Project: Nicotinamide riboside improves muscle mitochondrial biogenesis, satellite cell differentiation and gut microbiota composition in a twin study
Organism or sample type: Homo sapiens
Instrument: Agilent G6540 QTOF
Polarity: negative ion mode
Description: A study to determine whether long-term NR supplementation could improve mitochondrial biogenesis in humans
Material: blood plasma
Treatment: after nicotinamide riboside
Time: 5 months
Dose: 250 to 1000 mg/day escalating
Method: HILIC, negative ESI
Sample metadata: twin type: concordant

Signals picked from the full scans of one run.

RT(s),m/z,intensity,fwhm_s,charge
175,498.997,8.7e2,18,-
176,458.993,1.0e3,17,-
176,304.987,1.0e3,4,-
176,579.006,9.5e2,13,-
176,342.984,9.4e2,4,-
176,631.001,8.6e2,25,-
176,476.990,8.6e2,12,-
177,528.997,9.7e2,35,-
177,746.997,9.0e2,6,-
177,652.996,8.8e2,11,-
177,318.987,1.3e3,42,-
177,598.998,1.2e3,26,-
177,583.001,1.1e3,14,-
177,646.997,9.9e2,7,-
177,622.992,9.8e2,4,-
177,570.990,9.8e2,5,-
177,604.999,9.1e2,25,-
177,600.995,8.6e2,15,-
177,254.989,8.6e2,14,-
178,474.994,1.2e3,9,-
178,450.995,1.1e3,9,-
178,456.994,1.0e3,8,-
178,312.989,9.5e2,13,-
178,669.003,9.0e2,19,-
178,258.998,8.8e2,4,-
178,681.002,8.8e2,12,-
178,542.998,8.6e2,16,-
178,619.005,1.0e3,14,-
178,488.999,1.0e3,7,-
178,517.001,9.6e2,8,-
178,436.997,9.5e2,4,-
178,470.993,9.1e2,11,-
179,552.995,9.9e2,21,-
179,602.997,9.7e2,35,-
179,679.003,9.1e2,42,-
179,444.988,8.5e2,13,-
179,496.996,8.3e2,4,-
180,259.001,1.1e3,12,-
180,378.997,1.1e3,10,-
180,795.007,9.6e2,10,-
180,567.001,9.5e2,26,-
180,324.993,1.2e3,13,-
180,520.988,1.0e3,6,-
180,629.007,9.7e2,6,-
180,538.994,9.2e2,19,-
180,320.996,8.7e2,9,-
180,617.005,8.6e2,5,-
180,530.997,8.3e2,12,-
181,665.002,1.2e3,12,-
181,512.998,1.2e3,16,-
181,392.994,1.1e3,3,-
181,455.005,1.0e3,5,-
181,539.002,9.6e2,10,-
181,548.995,8.8e2,4,-
181,412.999,8.4e2,4,-
181,773.003,8.4e2,23,-
181,484.999,8.3e2,18,-
181,341.001,1.1e3,9,-
181,803.007,9.6e2,24,-
181,394.990,9.4e2,18,-
181,790.995,8.7e2,18,-
181,720.999,8.5e2,18,-
182,298.994,1.2e3,11,-
182,422.999,1.1e3,21,-
182,454.992,1.1e3,7,-
182,442.991,9.3e2,13,-
182,645.001,9.2e2,32,-
182,262.996,9.1e2,5,-
182,274.996,8.7e2,6,-
182,362.996,8.5e2,4,-
182,667.000,8.5e2,12,-
182,620.996,8.3e2,10,-
182,651.004,8.3e2,12,-
183,226.994,1.2e3,14,-
183,334.994,1.1e3,13,-
183,230.987,9.9e2,14,-
183,532.999,9.6e2,16,-
183,610.991,9.5e2,7,-
183,462.998,1.0e3,20,-
183,412.993,9.4e2,12,-
183,1033.995,8.7e2,16,-
183,743.004,8.6e2,26,-
183,616.997,8.4e2,7,-
184,488.992,1.1e3,11,-
184,410.991,1.1e3,15,-
184,318.992,9.5e2,6,-
184,733.001,9.2e2,21,-
184,677.002,8.9e2,15,-
184,384.989,8.8e2,4,-
184,575.001,8.7e2,12,-
184,608.995,8.7e2,10,-
184,747.006,8.7e2,12,-
184,336.989,8.6e2,9,-
184,626.995,8.3e2,9,-
184,500.993,1.3e3,49,-
184,368.990,1.2e3,14,-
184,388.993,1.2e3,12,-
184,390.998,1.1e3,12,-
184,490.995,1.1e3,13,-
184,436.994,1.1e3,10,-
184,346.995,1.0e3,6,-
184,414.997,1.0e3,23,-
184,519.003,9.6e2,5,-
184,536.995,9.3e2,13,-
184,352.990,9.2e2,5,-
184,637.003,8.6e2,10,-
185,654.999,9.6e2,35,-
185,582.991,9.3e2,7,-
185,601.006,9.0e2,4,-
185,512.995,8.6e2,9,-
185,382.997,8.6e2,8,-
185,228.990,8.5e2,14,-
185,366.989,8.3e2,6,-
186,472.999,1.1e3,13,-
186,354.995,1.1e3,13,-
186,718.998,1.1e3,6,-
186,594.997,1.0e3,10,-
186,392.991,1.0e3,7,-
186,424.993,8.9e2,17,-
186,448.991,8.7e2,6,-
186,268.985,1.3e3,7,-
186,350.994,1.2e3,6,-
186,406.992,1.1e3,21,-
186,331.000,9.3e2,7,-
187,516.995,1.1e3,5,-
187,434.997,9.1e2,9,-
187,292.989,8.4e2,9,-
187,632.992,8.4e2,9,-
187,242.988,8.3e2,5,-
188,400.990,1.3e3,4,-
188,470.999,1.1e3,9,-
188,248.961,1.0e3,27,-
188,180.989,1.0e3,13,-
188,402.996,9.6e2,18,-
188,458.992,9.3e2,6,-
188,376.989,9.1e2,7,-
188,568.996,9.1e2,18,-
188,548.995,8.9e2,3,-
188,759.001,8.8e2,6,-
188,603.003,8.6e2,6,-
188,386.993,8.3e2,7,-
188,296.997,1.0e3,17,-
188,429.001,9.6e2,4,-
188,873.015,9.4e2,6,-
188,535.000,9.0e2,6,-
188,508.997,8.8e2,6,-
189,684.999,1.2e3,17,-
189,300.995,8.7e2,2,-
191,1052.535,1.2e3,5,-
191,1306.416,1.2e3,4,-
191,1138.494,1.2e3,4,1
191,382.845,1.1e3,5,-
191,1220.457,1.0e3,4,1
191,1136.496,1.0e3,4,1
191,1474.345,9.9e2,3,1
191,450.992,8.8e2,6,-
191,1096.515,8.6e2,2,-
192,718.688,1.3e3,5,-
192,969.574,8.4e2,3,-
193,298.881,1.0e3,6,-
194,550.766,1.3e3,6,-
195,370.995,8.8e2,6,-
195,120.928,9.0e2,2,-
196,306.998,1.2e3,4,-
196,350.993,9.8e2,6,-
196,420.999,8.9e2,6,-
196,570.993,8.9e2,9,-
196,531.002,8.4e2,6,-
196,430.994,8.3e2,12,-
197,112.896,1.2e3,15,-
197,373.004,1.0e3,3,-
197,400.995,9.6e2,7,-
197,256.767,9.3e2,4,-
197,461.002,8.7e2,4,-
197,554.493,1.1e3,2,-
197,258.766,1.1e3,2,-
197,482.560,9.6e2,4,-
197,704.357,8.3e2,4,-
198,630.424,9.3e2,13,-
198,260.761,8.8e2,17,-
202,312.992,1.2e3,10,-
202,692.995,9.4e2,6,-
202,640.991,8.4e2,5,-
202,468.989,8.9e2,4,-
202,737.013,8.3e2,7,-
203,462.999,1.3e3,11,-
203,1006.075,1.2e3,9,-
203,367.002,1.2e3,4,-
203,599.000,1.1e3,71,-
203,410.997,1.0e3,7,-
203,713.006,1.0e3,9,-
203,739.013,9.8e2,2,-
203,398.997,9.4e2,7,-
203,687.000,9.4e2,6,-
203,304.993,9.4e2,8,-
203,354.986,9.3e2,5,-
203,404.988,9.3e2,6,-
203,618.997,9.0e2,8,-
203,770.999,8.9e2,9,-
203,430.994,8.4e2,6,-
203,789.006,8.4e2,7,-
203,555.003,1.3e3,7,-
203,614.998,1.3e3,49,-
203,572.997,1.2e3,39,-
203,1002.084,1.2e3,7,-
203,543.000,1.1e3,18,-
203,533.003,1.1e3,8,-
203,284.994,1.1e3,7,-
203,511.000,1.1e3,6,-
203,613.000,1.1e3,7,-
203,306.998,1.0e3,17,-
203,294.984,1.0e3,4,-
203,705.000,1.0e3,17,-
203,558.488,1.0e3,7,-
203,514.995,9.8e2,8,-
203,592.991,9.7e2,7,-
203,568.988,8.5e2,6,-
203,226.997,8.4e2,12,-
203,408.628,8.3e2,12,-
204,440.998,1.3e3,7,-
204,368.994,1.3e3,12,-
204,605.004,1.3e3,4,-
204,504.997,1.2e3,3,-
204,394.991,1.2e3,14,-
204,631.003,1.1e3,9,-
204,559.000,1.1e3,11,-
204,651.002,1.1e3,28,-
204,593.004,1.1e3,6,-
204,392.993,1.1e3,6,-
204,729.001,1.1e3,12,-
204,637.004,1.0e3,9,-
204,632.421,1.0e3,7,-
204,751.004,1.0e3,29,-
204,693.005,9.7e2,14,-
204,342.990,9.5e2,10,-
204,799.005,8.9e2,18,-
204,717.005,8.9e2,11,-
204,741.002,8.6e2,21,-
204,627.005,8.4e2,5,1
205,236.983,1.3e3,6,-
205,500.997,1.2e3,24,-
205,532.995,1.2e3,18,-
205,494.995,1.2e3,12,-
205,470.996,1.2e3,7,-
205,566.998,1.2e3,19,-
205,228.991,1.2e3,62,-
205,252.992,1.1e3,15,-
205,348.996,1.1e3,15,-
205,574.997,1.1e3,30,-
205,480.998,1.1e3,11,-
205,588.998,1.1e3,12,-
205,518.999,1.1e3,12,-
205,446.996,1.1e3,20,-
205,503.001,1.1e3,6,-
205,701.007,1.1e3,7,-
205,625.001,1.0e3,29,-
205,657.005,9.7e2,10,-
205,322.994,9.7e2,6,-
205,498.996,9.5e2,7,-
205,706.353,9.5e2,9,-
205,346.994,9.0e2,5,-
205,570.997,9.0e2,26,-
205,867.003,8.7e2,8,-
205,805.003,8.5e2,15,-
205,238.994,8.5e2,16,-
205,837.002,8.3e2,9,-
205,536.999,1.3e3,51,-
205,160.842,1.2e3,10,-
205,332.997,1.2e3,3,-
205,414.999,1.1e3,13,-
205,482.999,1.1e3,15,-
205,669.003,1.1e3,54,-
205,654.999,1.0e3,32,-
205,671.000,1.0e3,13,-
205,611.007,9.9e2,5,-
205,672.999,9.7e2,23,-
205,360.994,9.7e2,5,-
205,438.998,9.6e2,11,-
205,366.992,9.4e2,7,-
205,480.561,9.4e2,15,-
205,344.983,9.3e2,7,-
205,184.831,8.7e2,7,-
205,724.995,8.6e2,4,-
205,638.992,8.3e2,9,-
206,428.995,1.3e3,15,-
206,468.998,1.3e3,9,-
206,521.003,1.2e3,7,-
206,436.995,1.1e3,11,-
206,609.008,1.1e3,6,-
206,442.995,1.1e3,31,-
206,622.998,1.1e3,61,-
206,604.997,1.1e3,3,-
206,294.990,1.1e3,7,-
206,412.997,1.0e3,6,-
206,515.001,1.0e3,7,-
206,316.999,1.0e3,8,-
206,591.002,9.7e2,6,-
206,339.002,9.6e2,7,-
206,647.006,9.6e2,13,-
206,692.996,9.5e2,10,-
206,708.997,9.4e2,10,-
206,341.000,9.4e2,18,-
206,695.002,9.4e2,31,-
206,833.007,8.8e2,75,-
206,743.004,8.7e2,17,-
206,736.999,8.5e2,9,-
206,795.001,8.4e2,21,-
206,286.992,1.2e3,12,-
206,608.998,1.2e3,31,-
206,581.000,1.2e3,34,-
206,340.996,1.2e3,5,-
206,526.995,1.1e3,23,-
206,162.840,1.1e3,12,-
206,779.006,1.1e3,18,-
206,372.996,1.1e3,23,-
206,714.997,1.1e3,11,-
206,659.007,1.1e3,7,-
206,426.989,1.0e3,7,-
206,318.992,1.0e3,9,-
206,654.994,1.0e3,4,-
206,644.999,9.6e2,13,-
207,522.997,1.2e3,22,-
207,292.989,1.2e3,10,-
207,520.998,1.2e3,24,-
207,578.997,1.1e3,20,-
207,702.997,1.1e3,17,-
207,486.999,1.0e3,9,-
207,697.009,9.9e2,8,-
207,506.997,9.7e2,9,-
207,731.005,9.4e2,9,-
207,738.997,8.9e2,6,-
207,755.003,8.9e2,74,-
207,478.999,8.7e2,9,-
208,540.993,1.3e3,13,-
208,648.996,1.0e3,9,-
208,220.987,1.0e3,12,-
208,690.999,9.8e2,31,-
208,584.999,9.6e2,9,-
208,454.998,1.2e3,9,-
208,504.997,1.1e3,13,-
208,639.001,9.9e2,21,-
208,402.996,9.7e2,9,-
208,660.998,8.8e2,12,-
208,763.002,8.6e2,39,-
208,653.000,8.5e2,25,-
208,893.006,8.3e2,17,-
209,551.000,1.3e3,35,-
209,262.995,1.2e3,12,-
209,596.998,1.1e3,18,-
209,825.009,1.1e3,12,-
209,562.999,1.0e3,9,-
209,392.988,1.0e3,6,-
209,727.003,9.8e2,13,-
209,689.001,9.4e2,13,-
209,747.004,9.0e2,30,-
209,721.005,8.8e2,18,-
210,390.997,1.3e3,10,-
210,418.994,1.3e3,23,-
210,538.998,1.0e3,29,-
210,370.995,1.0e3,12,-
210,322.991,9.9e2,5,-
210,619.005,9.6e2,7,-
210,330.699,8.4e2,18,-
210,444.994,1.1e3,21,-
210,484.997,1.1e3,12,-
210,416.994,1.1e3,4,-
210,552.999,1.1e3,38,-
210,424.994,1.1e3,16,-
210,284.997,1.0e3,13,-
210,508.998,9.8e2,13,-
210,657.000,9.5e2,10,-
210,859.012,8.8e2,11,-
210,256.990,8.7e2,9,-
210,620.991,8.6e2,5,-
211,592.995,9.9e2,12,-
211,346.991,9.7e2,4,-
211,416.997,1.3e3,25,-
211,675.001,1.1e3,23,-
211,488.997,1.1e3,26,-
211,405.000,1.1e3,10,-
211,420.992,1.1e3,10,-
211,719.008,1.0e3,12,-
211,552.993,9.6e2,6,-
211,771.006,8.6e2,56,-
212,677.000,1.1e3,32,-
212,236.981,9.7e2,31,-
212,733.012,9.4e2,15,-
212,292.988,8.7e2,7,-
213,478.992,1.2e3,3,-
213,633.000,1.1e3,21,-
213,438.999,9.8e2,7,-
213,320.997,9.2e2,12,-
213,316.993,1.1e3,11,-
213,274.993,9.5e2,15,-
214,380.996,1.2e3,12,-
214,683.001,1.1e3,18,-
214,590.996,1.1e3,8,-
214,408.997,9.8e2,7,-
214,476.995,9.6e2,16,-
214,286.993,8.7e2,4,-
